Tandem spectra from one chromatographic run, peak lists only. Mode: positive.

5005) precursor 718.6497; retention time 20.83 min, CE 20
Ion m/z	RelativeIntensity
57.034	1734
59.050	7065
71.082	3623
71.086	9999
115.076	1534
117.091	3313
135.918	794
175.132	1435
233.174	1357
326.052	861
366.849	860
388.329	1496
462.363	1378
577.518	1582

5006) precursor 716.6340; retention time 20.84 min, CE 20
Ion m/z	RelativeIntensity
59.050	5014
89.060	2588
98.950	842
101.060	9999
117.082	947
117.091	2156
175.132	828
409.781	997

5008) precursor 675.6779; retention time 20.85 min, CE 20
Ion m/z	RelativeIntensity
53.922	868
59.050	9999
85.102	911
90.070	873
103.992	882
115.075	1235
115.087	5712
117.091	8432
118.095	1966
124.942	827
128.086	957
175.133	3725
233.174	2146
319.264	1171
345.277	1814
377.668	961
379.332	6977
393.346	973
397.344	2490
419.313	1319
473.523	928

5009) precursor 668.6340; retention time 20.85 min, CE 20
Ion m/z	RelativeIntensity
59.050	5356
97.102	2575
117.092	3462
126.042	2356
140.919	2734
193.780	2727
199.133	9999
369.300	3784
643.291	2693

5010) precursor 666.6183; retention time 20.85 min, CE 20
Ion m/z	RelativeIntensity
57.034	1565
59.050	9999
117.091	8388
128.119	1522
175.133	4587
189.194	1356
233.175	2262
269.938	1324
414.318	1537
497.273	3237
498.275	4321
553.335	5649
554.335	6894
609.402	2676
610.399	9218
635.946	1471

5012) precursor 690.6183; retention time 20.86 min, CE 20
Ion m/z	RelativeIntensity
57.083	1503
59.050	3650
66.919	1071
73.029	1322
76.906	1075
115.076	1600
117.091	2063
129.103	7939
130.105	1582
133.086	1355
155.864	1127
171.138	3750
175.133	1771
393.348	9594
394.350	9999
411.357	3381
412.363	6103
487.383	1294
487.565	1138

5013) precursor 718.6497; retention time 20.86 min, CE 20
Ion m/z	RelativeIntensity
57.034	2477
59.050	9999
87.045	1974
101.060	1565
101.097	1673
115.076	2473
117.091	3791
133.085	1269
175.133	5410
184.073	1206
233.175	1874
462.366	1449
468.887	1116
577.522	2036

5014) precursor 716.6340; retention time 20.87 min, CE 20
Ion m/z	RelativeIntensity
59.050	1846
71.085	9999
78.924	567
89.060	2119
101.060	7441
115.075	749
117.091	1693
133.086	1661
240.765	520
311.139	552
575.494	868

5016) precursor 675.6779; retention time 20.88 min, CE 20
Ion m/z	RelativeIntensity
57.034	857
59.050	9999
115.087	3620
117.091	7802
118.094	1393
175.133	2186
176.136	854
212.132	850
216.865	789
233.175	1710
234.179	768
290.306	769
313.271	1063
345.280	981
361.322	1533
379.332	7983
393.348	841
397.343	2600
419.314	1324
443.287	818
473.727	862
593.429	848

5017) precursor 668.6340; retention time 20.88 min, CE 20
Ion m/z	RelativeIntensity
59.050	2430
77.943	1722
150.022	2247
199.133	9999
204.185	1918
215.127	4846

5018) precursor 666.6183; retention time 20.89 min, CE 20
Ion m/z	RelativeIntensity
57.035	1511
59.050	9853
88.864	1324
115.076	1899
117.091	7826
175.133	3679
399.342	1546
466.390	1597
496.269	2771
497.271	2368
498.277	2420
552.333	2307
553.334	5546
554.338	9999
609.395	1998
610.403	9423

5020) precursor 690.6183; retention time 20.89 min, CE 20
Ion m/z	RelativeIntensity
59.050	4206
87.044	898
89.060	887
117.091	2052
129.102	7655
133.086	1836
149.093	853
166.183	818
171.138	2651
172.024	985
194.937	1083
225.928	949
322.995	785
393.347	6230
394.352	9999
411.358	3645
412.363	4733

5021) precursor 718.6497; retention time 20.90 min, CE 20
Ion m/z	RelativeIntensity
57.034	2820
59.050	9999
115.076	2798
117.091	5068
133.086	1626
166.127	1052
175.133	3567
233.175	3371
388.328	998
455.048	963
462.371	1180
575.781	939
577.521	2441
640.280	1011
686.009	1059
714.878	1049

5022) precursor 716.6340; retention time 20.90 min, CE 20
Ion m/z	RelativeIntensity
57.034	1015
59.050	3215
72.993	1045
89.060	2314
101.060	9999
117.091	2043
122.934	966
133.086	2146
165.979	1005
177.112	1518
214.029	926
233.175	920
278.025	890
389.019	914
447.512	910
482.078	895
540.983	953
575.506	1210

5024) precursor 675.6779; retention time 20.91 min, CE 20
Ion m/z	RelativeIntensity
57.034	1261
59.050	9999
115.076	1482
115.087	6103
117.091	7948
118.095	1946
175.133	3383
176.137	1184
233.176	1701
345.277	1361
379.331	6435
393.349	964
397.342	3086
419.311	953
627.679	841

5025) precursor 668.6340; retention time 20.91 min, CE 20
Ion m/z	RelativeIntensity
57.034	2341
59.050	6108
100.099	2278
117.092	3586
172.157	2583
175.134	3078
199.133	9999
202.841	2717
215.128	6357
266.030	3071
311.293	3747
371.806	2868
409.332	3794
668.625	4663

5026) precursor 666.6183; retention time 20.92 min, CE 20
Ion m/z	RelativeIntensity
59.050	9999
115.075	1650
117.091	6308
127.835	1155
133.086	1837
175.133	5146
231.057	1196
233.175	1507
267.291	1279
349.262	1483
466.389	1484
497.270	1797
498.274	2998
553.336	5605
554.336	8754
610.400	9398

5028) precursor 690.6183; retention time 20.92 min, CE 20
Ion m/z	RelativeIntensity
59.050	4826
87.044	858
117.091	2705
129.102	7192
171.138	3069
175.133	2145
233.174	1478
286.918	857
297.974	999
321.132	942
393.347	6816
394.350	9999
411.359	3772
412.362	3906

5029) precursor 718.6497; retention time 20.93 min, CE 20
Ion m/z	RelativeIntensity
51.963	807
57.034	2075
59.050	9999
101.060	1400
101.116	832
115.076	1797
117.041	984
117.091	5580
175.133	2890
233.174	2961
242.105	852
314.274	1029
381.088	1014
477.343	969
495.061	990
577.517	1421
630.818	882

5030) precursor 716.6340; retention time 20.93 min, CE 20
Ion m/z	RelativeIntensity
59.050	3261
89.060	1246
101.060	9999
117.091	1991
128.061	810
133.086	2073
175.132	995
177.113	1546
185.069	804
233.173	867
246.812	843
282.782	771
503.303	918
668.043	857
698.587	867

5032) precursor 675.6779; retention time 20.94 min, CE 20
Ion m/z	RelativeIntensity
59.050	7050
71.081	2003
71.086	9999
101.097	696
115.075	1448
115.087	4255
117.091	6191
118.095	744
133.087	819
134.087	691
175.133	3344
176.137	825
233.174	1061
265.252	791
273.956	668
345.277	919
352.034	640
379.332	5825
393.347	793
397.344	2474
419.313	1020
640.098	665

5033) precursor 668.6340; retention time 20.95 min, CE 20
Ion m/z	RelativeIntensity
59.050	4089
117.091	2392
199.133	9999
215.127	3554
216.164	2102
311.295	2597
395.317	3391
464.818	2364
473.891	2425

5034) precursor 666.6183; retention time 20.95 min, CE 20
Ion m/z	RelativeIntensity
57.034	1278
59.050	9999
89.060	1046
115.076	1450
115.087	1291
117.091	5522
175.133	2131
176.138	1150
177.112	1164
218.994	1229
233.175	2308
234.178	1020
452.409	984
481.528	1499
497.273	2398
498.280	3017
552.334	1277
553.337	3701
554.338	8046
609.398	1466
610.397	6825
621.678	1203

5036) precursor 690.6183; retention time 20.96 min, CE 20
Ion m/z	RelativeIntensity
59.050	5829
89.060	998
115.076	1240
117.092	3071
129.102	8207
130.106	1451
133.086	1571
171.138	2802
175.133	1800
303.779	930
393.347	7807
394.351	9999
411.356	3510
412.358	4675

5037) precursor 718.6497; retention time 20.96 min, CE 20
Ion m/z	RelativeIntensity
57.034	1814
59.050	9999
81.049	597
87.045	1550
99.081	999
101.060	1065
101.097	1178
115.076	2973
117.091	4782
118.859	717
159.948	740
175.133	1918
195.149	889
210.026	723
233.176	2507
462.022	861
577.516	2081
711.641	720

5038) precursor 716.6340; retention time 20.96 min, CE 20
Ion m/z	RelativeIntensity
59.050	3076
87.124	791
89.060	1957
101.060	9999
117.091	1914
133.086	2566
144.076	702
153.111	772
175.133	1077
467.025	758
563.917	835
630.318	759

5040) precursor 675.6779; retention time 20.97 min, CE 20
Ion m/z	RelativeIntensity
51.025	662
57.034	1332
59.050	9999
66.073	831
78.096	771
97.874	732
101.097	920
115.076	1758
115.087	4780
115.094	784
117.091	6850
118.095	1224
175.133	4316
176.137	1064
177.112	909
233.175	2457
361.321	1082
379.331	8720
393.348	882
397.342	3225
527.367	899
655.980	801

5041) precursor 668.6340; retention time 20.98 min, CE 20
Ion m/z	RelativeIntensity
71.082	3979
71.086	9999
117.091	1101
194.194	740
194.899	781
199.133	3801
215.128	1720
256.956	773
317.033	876
349.252	969
395.317	945
563.512	934

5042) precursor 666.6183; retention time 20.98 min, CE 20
Ion m/z	RelativeIntensity
59.050	9999
117.092	7153
154.189	1005
168.903	1195
175.133	4653
233.175	2068
497.272	3999
498.277	2046
553.337	4938
554.339	9184
609.394	2308
610.403	5844

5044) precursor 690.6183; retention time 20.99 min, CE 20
Ion m/z	RelativeIntensity
51.901	748
59.050	4614
87.045	1045
89.060	992
115.076	1579
117.091	1916
129.102	6601
133.086	1736
171.138	2081
175.133	1324
204.842	770
233.174	1080
356.890	864
375.337	1788
376.336	878
393.348	5356
394.351	9999
411.358	2671
412.358	3654
437.699	846
449.414	879
690.620	1564

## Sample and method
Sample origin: Homo sapiens
Acquired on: Thermo Q Exactive Plus Orbitrap
Clinical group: obese
Material: adipose tissue
This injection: depot location: Subcutaneous
Study: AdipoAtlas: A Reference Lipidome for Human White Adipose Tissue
